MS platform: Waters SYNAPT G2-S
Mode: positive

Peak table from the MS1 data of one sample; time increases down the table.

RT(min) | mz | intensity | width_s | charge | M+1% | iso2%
13.67 | 347.168 | 3.9e2 | 4 | - | - | -
13.68 | 236.055 | 7.2e2 | 6 | 1 | 21 | -
13.68 | 321.751 | 6.5e2 | 9 | - | - | -
13.68 | 442.154 | 4.9e2 | 3 | - | - | -
13.68 | 251.032 | 4.4e2 | 4 | - | - | -
13.68 | 364.279 | 3.7e2 | 5 | - | - | -
13.68 | 407.311 | 4.9e2 | 9 | - | - | -
13.71 | 132.015 | 6.8e2 | 6 | - | - | -
13.71 | 238.022 | 3.8e2 | 3 | - | - | -
13.72 | 321.233 | 3.9e2 | 6 | - | - | -
13.72 | 263.050 | 3.8e2 | 8 | - | - | -
13.72 | 685.178 | 4.0e2 | 3 | - | - | -
13.73 | 321.234 | 5.7e2 | 1 | - | - | -
13.73 | 107.015 | 5.1e2 | 4 | - | - | -
13.73 | 161.048 | 5.6e2 | 6 | - | - | -
13.74 | 117.999 | 6.1e2 | 15 | - | - | -
13.74 | 235.668 | 4.0e2 | 1 | - | - | -
13.75 | 337.992 | 4.6e2 | 6 | - | - | -
13.75 | 684.175 | 6.4e2 | 3 | - | - | -
13.75 | 239.016 | 5.3e2 | 2 | - | - | -
13.75 | 178.056 | 5.2e2 | 2 | - | - | -
13.75 | 354.158 | 8.2e2 | 2 | - | - | -
13.75 | 385.793 | 4.5e2 | 3 | 2 | 64 | -
13.76 | 145.029 | 5.9e2 | 5 | - | - | -
13.77 | 133.010 | 4.0e2 | 8 | - | - | -
13.77 | 118.002 | 4.0e2 | 2 | - | - | -
13.78 | 255.027 | 6.7e2 | 23 | - | - | -
13.78 | 317.075 | 4.9e2 | 2 | - | - | -
13.78 | 178.055 | 7.2e2 | 16 | - | - | -
13.78 | 686.167 | 4.2e2 | 9 | - | - | -
13.81 | 536.142 | 3.8e2 | 9 | - | - | -
13.88 | 321.231 | 4.2e2 | 5 | - | - | -
13.89 | 407.314 | 4.6e2 | 8 | - | - | -
13.89 | 281.144 | 8.1e2 | 8 | - | - | -
13.89 | 612.152 | 5.3e2 | 1 | - | - | -
13.89 | 150.024 | 4.9e2 | 6 | - | - | -
13.90 | 79.054 | 5.9e2 | 11 | - | - | -
13.90 | 233.078 | 4.2e2 | 1 | - | - | -
13.90 | 342.756 | 7.1e2 | 1 | - | - | -
13.90 | 610.157 | 5.2e2 | 5 | - | - | -
13.91 | 410.260 | 4.1e2 | 3 | - | - | -
13.91 | 163.038 | 7.1e2 | 18 | - | - | -
13.91 | 337.991 | 5.5e2 | 2 | - | - | -
13.91 | 435.059 | 4.7e2 | 3 | - | - | -
13.92 | 684.176 | 6.5e2 | 2 | 1 | 52 | 62
13.92 | 760.185 | 4.7e2 | 3 | 1 | 58 | -
13.92 | 341.209 | 7.4e2 | 22 | - | - | -
13.92 | 342.752 | 4.4e2 | 3 | - | - | -
13.92 | 237.052 | 4.2e2 | 2 | - | - | -
13.92 | 281.143 | 7.1e2 | 14 | - | - | -
13.92 | 134.025 | 4.1e2 | 11 | - | - | -
13.95 | 79.984 | 3.8e2 | 3 | - | - | -
13.95 | 263.053 | 4.9e2 | 6 | - | - | -
13.95 | 176.071 | 3.8e2 | 2 | - | - | -
13.96 | 347.170 | 4.8e2 | 6 | - | - | -
13.96 | 239.015 | 4.3e2 | 2 | - | - | -
13.96 | 350.101 | 4.0e2 | 1 | - | - | -
13.96 | 337.992 | 3.8e2 | 8 | - | - | -
13.96 | 611.161 | 3.7e2 | 6 | - | - | -
13.97 | 236.054 | 6.0e2 | 3 | - | - | -
13.98 | 338.162 | 3.7e2 | 3 | - | - | -
14.01 | 410.264 | 4.0e2 | 6 | - | - | -
14.01 | 758.191 | 4.8e2 | 7 | - | - | -
14.01 | 322.168 | 4.4e2 | 3 | - | - | -
14.02 | 295.122 | 5.2e2 | 7 | - | - | -
14.02 | 219.008 | 7.7e2 | 14 | 1 | 16 | -
14.02 | 150.027 | 4.6e2 | 1 | - | - | -
14.02 | 263.051 | 4.3e2 | 4 | - | - | -
14.02 | 173.059 | 6.9e2 | 5 | - | - | -
14.02 | 364.273 | 5.5e2 | 5 | - | - | -
14.02 | 163.040 | 4.8e2 | 4 | - | - | -
14.02 | 338.987 | 4.6e2 | 3 | - | - | -
14.08 | 318.982 | 5.8e2 | 6 | 3 | 45 | -
14.08 | 350.103 | 4.8e2 | 4 | - | - | -
14.08 | 318.978 | 3.9e2 | 2 | - | - | -
14.09 | 233.077 | 5.2e2 | 3 | - | - | -
14.09 | 161.047 | 7.1e2 | 6 | - | - | -
14.09 | 176.070 | 5.7e2 | 8 | - | - | -
14.09 | 361.352 | 3.9e2 | 11 | - | - | -
14.10 | 356.278 | 4.6e2 | 3 | - | - | -
14.10 | 686.165 | 4.0e2 | 3 | - | - | -
14.11 | 300.231 | 7.2e2 | 6 | - | - | -
14.11 | 684.176 | 5.5e2 | 2 | - | - | -
14.12 | 62.990 | 5.3e2 | 4 | - | - | -
14.12 | 317.076 | 4.7e2 | 5 | - | - | -
14.12 | 361.074 | 4.6e2 | 4 | - | - | -
14.12 | 81.070 | 8.3e2 | 22 | - | - | -
14.13 | 173.059 | 6.2e2 | 11 | - | - | -
14.13 | 343.270 | 5.7e2 | 8 | 2 | 48 | -
14.13 | 759.187 | 4.5e2 | 7 | - | - | -
14.14 | 611.161 | 4.6e2 | 3 | - | - | -
14.14 | 263.048 | 3.9e2 | 6 | - | - | -
14.15 | 161.049 | 6.6e2 | 14 | - | - | -
14.15 | 239.014 | 5.6e2 | 3 | - | - | -
14.17 | 338.987 | 4.0e2 | 5 | - | - | -
14.17 | 179.049 | 4.5e2 | 6 | - | - | -
14.17 | 257.190 | 3.9e2 | 6 | - | - | -
14.18 | 321.752 | 6.4e2 | 5 | - | - | -
14.18 | 337.088 | 7.5e2 | 8 | - | - | -
14.18 | 758.185 | 6.3e2 | 7 | - | - | -
14.18 | 536.141 | 4.7e2 | 2 | - | - | -
14.18 | 442.157 | 4.0e2 | 6 | - | - | -
14.19 | 150.024 | 4.5e2 | 9 | - | - | -
14.22 | 178.058 | 6.3e2 | 7 | - | - | -
14.22 | 362.081 | 4.0e2 | 3 | - | - | -
14.23 | 758.179 | 4.4e2 | 16 | - | - | -
14.23 | 132.015 | 7.8e2 | 8 | - | - | -
14.23 | 269.108 | 7.1e2 | 4 | - | - | -
14.24 | 386.308 | 4.2e2 | 1 | - | - | -
14.24 | 685.175 | 5.2e2 | 1 | - | - | -
14.24 | 758.193 | 4.6e2 | 7 | - | - | -
14.24 | 343.271 | 5.2e2 | 7 | - | - | -
14.25 | 610.162 | 6.4e2 | 1 | - | - | -
14.25 | 117.999 | 5.6e2 | 2 | - | - | -
14.25 | 410.265 | 4.9e2 | 4 | - | - | -
14.25 | 442.158 | 4.3e2 | 10 | - | - | -
14.25 | 364.274 | 4.4e2 | 6 | - | - | -
14.26 | 192.070 | 4.9e2 | 12 | - | - | -
14.26 | 428.290 | 4.3e2 | 8 | - | - | -
14.26 | 127.019 | 4.0e2 | 3 | - | - | -
14.26 | 322.250 | 3.7e2 | 2 | - | - | -
14.26 | 178.052 | 4.4e2 | 7 | - | - | -
14.31 | 297.135 | 7.6e2 | 4 | - | - | -
14.31 | 407.314 | 3.7e2 | 5 | - | - | -
14.32 | 132.013 | 6.3e2 | 6 | - | - | -
14.32 | 470.328 | 6.0e2 | 7 | - | - | -
14.32 | 263.048 | 4.1e2 | 7 | - | - | -
14.32 | 364.792 | 4.0e2 | 8 | - | - | -
14.34 | 107.015 | 7.8e2 | 3 | - | - | -
14.36 | 343.269 | 7.4e2 | 5 | 2 | 45 | -
14.36 | 338.162 | 4.2e2 | 6 | - | - | -
14.36 | 435.059 | 3.7e2 | 12 | - | - | -
14.39 | 278.710 | 5.9e2 | 3 | - | - | -
14.39 | 364.277 | 4.8e2 | 2 | 2 | 72 | -
14.39 | 137.005 | 8.2e2 | 3 | - | - | -
14.39 | 163.038 | 7.7e2 | 6 | - | - | -
14.39 | 318.982 | 7.0e2 | 9 | 3 | 34 | -
14.39 | 150.026 | 4.7e2 | 6 | - | - | -
14.39 | 686.171 | 4.3e2 | 12 | 1 | 51 | -
14.39 | 205.083 | 3.8e2 | 5 | - | - | -
14.40 | 337.089 | 6.0e2 | 1 | - | - | -
14.40 | 758.191 | 3.9e2 | 10 | - | - | -
14.40 | 101.004 | 7.1e2 | 2 | - | - | -
14.40 | 263.051 | 5.0e2 | 2 | - | - | -
14.40 | 239.014 | 4.7e2 | 4 | - | - | -
14.40 | 376.950 | 4.5e2 | 17 | - | - | -
14.40 | 127.018 | 4.1e2 | 4 | - | - | -
14.41 | 511.126 | 3.9e2 | 1 | - | - | -
14.41 | 347.171 | 4.9e2 | 4 | - | - | -
14.41 | 444.038 | 3.9e2 | 2 | - | - | -
14.41 | 89.005 | 3.8e2 | 8 | - | - | -
14.42 | 117.998 | 4.0e2 | 2 | - | - | -
14.43 | 361.084 | 6.5e2 | 2 | - | - | -
14.43 | 118.001 | 4.9e2 | 2 | - | - | -
14.43 | 342.754 | 4.8e2 | 3 | - | - | -
14.43 | 62.990 | 4.6e2 | 7 | - | - | -
14.43 | 317.076 | 4.3e2 | 4 | - | - | -
14.45 | 300.230 | 7.6e2 | 8 | - | - | -
14.45 | 350.103 | 4.3e2 | 10 | - | - | -
14.46 | 385.796 | 5.1e2 | 1 | - | - | -
14.46 | 238.105 | 3.9e2 | 3 | - | - | -
14.46 | 610.156 | 7.0e2 | 7 | - | - | -
14.46 | 295.122 | 5.1e2 | 8 | - | - | -
14.46 | 161.049 | 4.9e2 | 3 | - | - | -
14.46 | 280.113 | 3.8e2 | 11 | - | - | -
14.46 | 418.052 | 3.8e2 | 5 | - | - | -
14.46 | 318.985 | 4.9e2 | 3 | - | - | -
14.46 | 176.069 | 4.5e2 | 16 | - | - | -
14.47 | 324.182 | 7.6e2 | 6 | - | - | -
14.47 | 341.206 | 5.4e2 | 1 | 1 | 33 | -
14.47 | 257.191 | 4.8e2 | 4 | - | - | -
14.47 | 337.992 | 5.3e2 | 2 | - | - | -
14.47 | 321.234 | 3.8e2 | 5 | - | - | -
14.47 | 385.794 | 4.8e2 | 10 | 2 | 44 | -
14.47 | 442.160 | 4.7e2 | 10 | - | - | -
14.48 | 343.269 | 6.9e2 | 4 | - | - | -
14.48 | 611.157 | 4.5e2 | 2 | - | - | -
14.48 | 318.981 | 5.2e2 | 7 | - | - | -
14.48 | 111.025 | 4.0e2 | 7 | - | - | -
14.53 | 367.224 | 6.9e2 | 21 | - | - | -
14.53 | 238.021 | 5.4e2 | 7 | - | - | -
14.53 | 501.033 | 4.1e2 | 10 | - | - | -
14.54 | 337.993 | 5.6e2 | 5 | - | - | -
14.54 | 161.059 | 5.0e2 | 7 | - | - | -
14.56 | 321.237 | 5.0e2 | 3 | - | - | -
14.56 | 338.987 | 4.1e2 | 6 | - | - | -
14.57 | 427.289 | 7.6e2 | 4 | - | - | -
14.57 | 278.712 | 5.1e2 | 6 | - | - | -
14.57 | 760.181 | 4.5e2 | 6 | - | - | -
14.57 | 446.037 | 4.5e2 | 3 | - | - | -
14.57 | 194.972 | 7.0e2 | 7 | - | - | -
14.57 | 269.109 | 5.5e2 | 7 | - | - | -
14.57 | 347.170 | 5.3e2 | 13 | - | - | -
14.57 | 136.013 | 3.7e2 | 4 | - | - | -
14.58 | 279.128 | 5.9e2 | 11 | - | - | -
14.58 | 384.250 | 7.7e2 | 17 | - | - | -
14.58 | 255.028 | 6.9e2 | 2 | - | - | -
14.58 | 386.308 | 3.9e2 | 1 | - | - | -
14.58 | 212.134 | 4.4e2 | 6 | - | - | -
14.59 | 321.751 | 7.4e2 | 3 | 2 | 37 | -
